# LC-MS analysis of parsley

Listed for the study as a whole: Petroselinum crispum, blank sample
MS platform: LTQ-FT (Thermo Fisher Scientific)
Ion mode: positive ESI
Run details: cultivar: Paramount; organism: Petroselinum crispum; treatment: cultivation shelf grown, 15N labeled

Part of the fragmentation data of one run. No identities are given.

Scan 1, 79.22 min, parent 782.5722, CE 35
mz,intensity
502.5704,999
764.5618,718
736.3053,630
615.7947,628
611.5439,573
537.4063,522
520.4531,433
751.5700,431
706.3135,430
518.3370,375
552.5604,374
659.4767,374
593.9644,346
535.4373,321
765.1679,317
469.9683,317
501.4836,300
625.2824,290
561.8151,290
761.3807,289
349.4067,262
619.2053,262
670.7424,237
524.3593,234

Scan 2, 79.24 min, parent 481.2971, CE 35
mz,intensity
462.2321,999
338.3678,694
463.2304,353
339.3480,211
418.2442,38
264.3025,29

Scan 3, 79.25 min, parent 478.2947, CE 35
mz,intensity
452.1206,999
309.2026,734

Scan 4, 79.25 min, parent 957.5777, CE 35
mz,intensity
479.2155,999
939.0927,126
605.4576,111
921.8690,95
337.2846,85
480.1284,50
523.5710,46
773.8104,46
460.3538,42
593.6599,42
809.1743,42
577.6792,39
896.4343,35
613.4567,31
346.3792,28
851.2955,28

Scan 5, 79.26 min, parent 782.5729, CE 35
mz,intensity
764.5752,999
750.3936,591
653.4615,526
609.2301,525
502.4740,435
541.6772,410
603.0542,407
519.2419,363
580.3549,343
720.6548,302
422.0127,296
716.8950,279
774.3657,273
521.6015,252
568.6829,208
641.3664,207
626.5778,207
765.4405,207
398.2121,207
427.3837,206
527.1254,162

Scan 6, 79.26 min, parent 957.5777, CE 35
mz,intensity
479.2000,999
839.2984,581
473.2499,135
821.4963,122
790.7809,120
337.3706,115
580.5903,102
914.5369,95
828.7892,83
688.7088,77
650.6440,70
745.2949,70
462.4802,64
461.4126,58

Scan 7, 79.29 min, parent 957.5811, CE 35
mz,intensity
479.2982,999
337.2947,88
461.4152,74
478.4119,74
939.7407,65
804.5167,63
705.8118,41
644.6068,32
912.7659,29
642.3241,28
827.5784,27
929.8846,24
809.2533,22
558.2858,22

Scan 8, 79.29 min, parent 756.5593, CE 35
mz,intensity
515.5439,999
731.4524,915
738.1190,877
614.3209,876
695.8726,679
658.4825,589
720.6047,584
623.6714,564
734.5212,486
500.6006,459
608.5803,454
632.9716,454
714.0441,453
398.1906,422
548.6644,359
685.7025,359
710.3188,336
609.4437,328
618.6111,328
545.6393,327
694.7097,327
712.1486,327
601.4501,296
478.6807,264
280.9444,264

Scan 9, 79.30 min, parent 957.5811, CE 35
mz,intensity
479.3657,999
839.4039,311
478.6669,210
337.3425,142
461.2798,115
480.3003,96
794.5884,70
308.2701,60
911.0823,54
473.1691,51
612.5318,50
749.4427,40
778.7402,40
926.2375,37
850.5790,30
781.3631,24
939.6508,22

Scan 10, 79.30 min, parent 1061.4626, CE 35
mz,intensity
1043.4694,999
751.3502,284
769.3347,269
1025.5049,236
913.4542,197
1042.4507,163
603.4756,149
931.4943,137
639.1862,133
768.6896,130
405.3239,125
621.3811,115
895.4576,95
930.8784,87
347.0826,78
733.2703,76
317.2563,75
999.5442,57
493.4819,43
877.2756,41
551.2849,40
955.9838,40
998.6222,38
475.3138,38
585.3555,38
591.6964,36
963.2686,36
561.3818,35
785.3010,32
605.5338,31
557.2932,28
981.5366,28
395.1658,28
912.7389,27
517.2210,27
750.3434,27

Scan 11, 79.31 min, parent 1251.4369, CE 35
mz,intensity
1232.9688,999
1075.5885,527
1000.2957,520
1233.9900,520
1102.8848,489
1112.2679,480
881.3995,429
1113.0908,340

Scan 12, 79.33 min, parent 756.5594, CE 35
mz,intensity
500.3806,999
515.4873,760
712.6236,613
694.3738,535
671.2525,465
446.8439,434
710.4670,385
641.4091,336
713.6004,308
737.7569,293
442.3076,287
685.5363,283
720.6190,283
741.9952,259
723.5507,235
677.2964,209
448.4255,208
323.1556,208
272.1566,208
573.4313,183
478.5734,183
410.3947,183
714.6815,159
701.4769,157

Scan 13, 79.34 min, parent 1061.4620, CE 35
mz,intensity
1043.5150,999
1042.7679,509
769.1183,365
931.1633,191
621.2593,190
913.4330,177
1025.5013,143
895.6259,134
405.2017,131
751.4659,130
603.3383,119
877.4153,75
999.4913,68
475.2344,65
912.4230,54
317.1504,45
493.4103,41
894.8744,40
1024.3678,37
639.1202,33
707.6417,33
705.4434,31
750.4968,30
347.1900,29
967.8413,27
709.4920,25
981.5693,23
431.1238,22
629.4836,22
773.4900,22
767.4796,21

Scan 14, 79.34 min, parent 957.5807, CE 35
mz,intensity
479.2916,999
839.4234,521
480.3263,256
337.2126,127
461.1035,118
473.3345,73
898.7672,70
926.7958,65
940.2908,55
821.3959,55
367.3537,52
645.5334,45
806.3290,43
664.7766,42
924.7564,38
546.5566,38
594.6514,35
713.6143,35
922.3078,35
944.7044,35
497.4756,32
691.7608,25

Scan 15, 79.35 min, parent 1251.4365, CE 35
mz,intensity
946.4779,999
964.4995,650
1102.5908,486
838.7003,453

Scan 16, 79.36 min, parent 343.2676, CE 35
mz,intensity
325.2737,999
307.2892,32

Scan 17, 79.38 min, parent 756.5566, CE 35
mz,intensity
496.4819,999
738.5987,809
737.9667,767
713.1277,547
725.7452,414
664.0153,380
715.6835,367
602.5635,313
643.5772,271
710.2077,253
479.3835,214
711.5053,199
723.1656,190
684.3231,175
681.3635,173
610.5540,170
506.0620,159
518.5712,157
457.4697,156
718.7739,143
740.3969,143
625.9521,130
451.6848,129
704.4451,129
634.9714,129
515.2816,116
464.4134,102
337.8495,88

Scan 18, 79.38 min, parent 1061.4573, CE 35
mz,intensity
1043.6221,999
1042.8073,466
751.3147,342
621.2225,306
769.3541,295
913.3641,214
931.0334,175
1025.4559,161
603.3785,135
347.1815,107
639.3922,104
750.3221,101
999.5775,68
895.4913,49
569.2191,45
981.4331,43
493.3536,43
515.3633,39
715.2373,37
317.1448,36
551.0013,36
533.3428,32
475.1086,31
363.1926,30
381.1853,29
785.2932,27
419.2173,25
638.4209,24
771.3569,24
411.2653,23
429.4211,22
637.7529,22
403.3332,22
517.4161,21
943.6409,21
914.0383,21

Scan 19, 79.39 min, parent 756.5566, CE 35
mz,intensity
739.6412,999
712.5744,522
729.9765,470
695.6389,397
496.5349,354
657.6187,331
507.1631,329
726.4161,307
619.4059,282
675.2474,282
692.1966,282
515.1067,260
518.3349,260
479.2862,260
615.5276,260
711.1649,260
721.1041,245
638.4056,242
710.3364,241
478.5690,237
528.5595,236
447.2148,236
500.1523,217
604.4948,217
477.2753,214
551.5950,214
633.1752,191
423.4592,191
696.5656,191
485.1674,168
745.4389,168
438.2885,168
593.6987,168

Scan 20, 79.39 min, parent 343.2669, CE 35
mz,intensity
325.3770,999
307.3153,34

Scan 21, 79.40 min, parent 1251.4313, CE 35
mz,intensity
649.3224,999
1053.3835,937
1173.2036,868
1192.1421,756
1052.4070,688
1119.4175,566
734.4609,382

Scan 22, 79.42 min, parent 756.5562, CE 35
mz,intensity
739.4113,999
478.3740,668
738.5369,535
575.8617,473
658.5923,317
726.4706,284
407.2362,251
733.6739,235
565.6661,218
587.9919,218
729.7550,208
573.4861,202
516.6943,189
697.4014,169
506.1343,169
672.7363,155
601.6868,153
715.5160,153
725.8413,153
627.3001,152
439.7229,139
481.0510,139
574.7162,138
678.4659,136
709.3068,135
598.4700,135
501.6664,120
465.2234,120
496.3973,103

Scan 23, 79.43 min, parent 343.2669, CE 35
mz,intensity
325.2130,999
307.2001,30

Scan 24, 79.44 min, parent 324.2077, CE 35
mz,intensity
268.1529,999
212.0993,31

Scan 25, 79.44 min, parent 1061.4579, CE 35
mz,intensity
1044.5077,999
1043.4287,523
914.6583,279
769.3408,233
913.3591,215
896.4728,178
752.2937,159
770.3974,148
932.3959,122
751.3215,122
405.2570,120
603.4561,112
621.6653,97
1025.7953,90
1026.8308,88
475.5073,63
999.8987,62
767.6260,54
553.4814,52
559.3370,52
583.3415,52
477.1932,50
675.5287,48
597.4365,47
620.7396,46
539.2064,45
947.7335,43
428.7350,40
639.0118,40
494.1557,38
878.6002,38
894.9717,36
837.3491,36
317.1369,36
607.3521,36
622.4222,35

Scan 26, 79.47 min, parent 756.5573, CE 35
mz,intensity
738.6644,999
725.6797,918
500.2027,821
695.6208,797
675.3901,720
739.2693,593
595.1823,487
735.6982,457
576.5811,450
515.5034,440
496.3979,369
586.7757,363
490.4301,316
398.4138,315
421.2062,292
501.4833,291
713.4216,270
721.5116,268
378.2130,267
711.5068,247
573.5059,245
681.1735,245
651.0955,245
574.8055,197
516.5551,196
316.0182,174
478.4534,174
683.9399,174
697.5410,173
570.9566,150

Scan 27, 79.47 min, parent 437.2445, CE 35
mz,intensity
405.2018,999
419.3536,158
387.2950,129
401.2324,67
307.2211,56
359.2840,38
391.0703,35
289.1693,25
269.1012,23
157.0613,21

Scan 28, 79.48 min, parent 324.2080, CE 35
mz,intensity
268.1603,999
212.1236,32

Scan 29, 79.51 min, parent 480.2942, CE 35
mz,intensity
461.2470,999
337.3374,710
462.2549,142
417.1729,45
263.2405,33
415.2368,32
442.3363,20

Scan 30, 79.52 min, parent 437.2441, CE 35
mz,intensity
405.3778,999
419.3851,171
387.3603,135
307.2563,114
418.7788,68
391.2982,68
359.1723,63
401.1811,56
157.0007,39
289.2029,31
293.1962,29
269.0498,27
241.0616,23
261.2211,23

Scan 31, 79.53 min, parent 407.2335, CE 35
mz,intensity
210.9831,999
255.1440,167
389.1073,154
263.1256,30
375.2646,30
145.0300,28

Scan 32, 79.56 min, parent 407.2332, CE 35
mz,intensity
211.0410,999
255.1316,157
389.2863,147
375.2730,59
371.2968,24
365.2031,21

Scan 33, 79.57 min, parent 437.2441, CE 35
mz,intensity
405.2912,999
419.3380,220
387.2930,123
307.2383,95
401.3177,81
157.0471,56
391.3213,50
359.3180,44
289.1418,40
418.5154,39
241.0884,31
242.9402,26
341.2337,23

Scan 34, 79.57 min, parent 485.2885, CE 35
mz,intensity
467.2607,999
369.3741,269
353.3143,241
425.2647,231
427.4080,201
443.7704,199
423.7601,169
356.2706,161
303.1599,130
463.3773,130
422.8960,122
285.2194,120
273.9112,111
453.3476,91
394.9719,81
438.8623,72
323.2030,62

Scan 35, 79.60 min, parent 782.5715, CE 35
mz,intensity
737.8580,999
764.2439,809
714.6121,643
620.3104,580
702.4796,557
645.8414,551
717.3120,430
503.4186,421
559.0638,421
674.5964,421
459.0798,403
690.3434,390
526.2046,390
732.2736,390
747.6150,390
451.3854,390
665.5768,390
251.1619,358
712.6952,358
445.1614,327
752.1408,326
749.5508,294
492.2178,293
759.9221,265
728.5104,263
246.2411,263
594.8045,261

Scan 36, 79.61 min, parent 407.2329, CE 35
mz,intensity
211.1465,999
389.1887,172
255.1491,126
375.2463,44
210.0091,29
371.3700,28
145.0259,24
343.2967,20

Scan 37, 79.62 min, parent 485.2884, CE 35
mz,intensity
467.1312,999
439.3984,385
368.3242,266
392.7967,237
423.3975,230
398.3531,220
267.0338,172
404.1208,172
319.3572,153
469.5148,153
239.0382,144
399.6702,115
306.0499,115
457.1532,106
459.1363,106
425.2226,99
341.2592,97
312.0889,97
321.2774,97
461.2052,97
452.5096,87
247.7799,87
207.2165,87
450.8946,87
189.1326,79
412.2671,78
274.2364,69

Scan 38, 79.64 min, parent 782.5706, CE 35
mz,intensity
722.0458,999
759.2646,797
652.6578,764
764.1946,735
746.5036,655
494.4596,595
711.4798,580
590.4743,493
724.5507,489
718.1776,435
431.1711,411
768.2623,409
572.2549,382
375.3162,355
446.3989,355
765.4025,355
634.1119,329
437.0711,302
636.6284,301
389.1312,300
501.4930,275
662.4312,275
529.4037,275
748.2725,248
373.4453,248
587.8160,230
603.5950,222
637.2644,222
504.5588,194

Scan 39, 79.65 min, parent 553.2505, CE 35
mz,intensity
405.2704,999
535.4175,189
423.1355,124
371.1791,121
477.4764,107
404.3939,89
476.8338,82
459.1014,75
311.0571,60
534.2711,45
369.2100,40
387.2347,25

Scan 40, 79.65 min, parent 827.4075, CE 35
mz,intensity
809.3583,999
679.2956,392
808.3437,234
795.4058,144
531.5530,65
791.4865,58
733.3841,56
680.4933,49
277.1021,48
769.6228,43
469.8580,41
707.1118,39
773.2878,39
559.3714,39
567.6124,37
649.3520,37
492.7280,35
562.4568,32
787.2935,30
557.7370,30
353.0950,29
603.3549,28
569.2264,28
765.5428,26
689.4120,26
737.2831,26
556.3495,24
692.5775,24
533.4999,24
781.2540,22
405.1812,22
697.6165,22
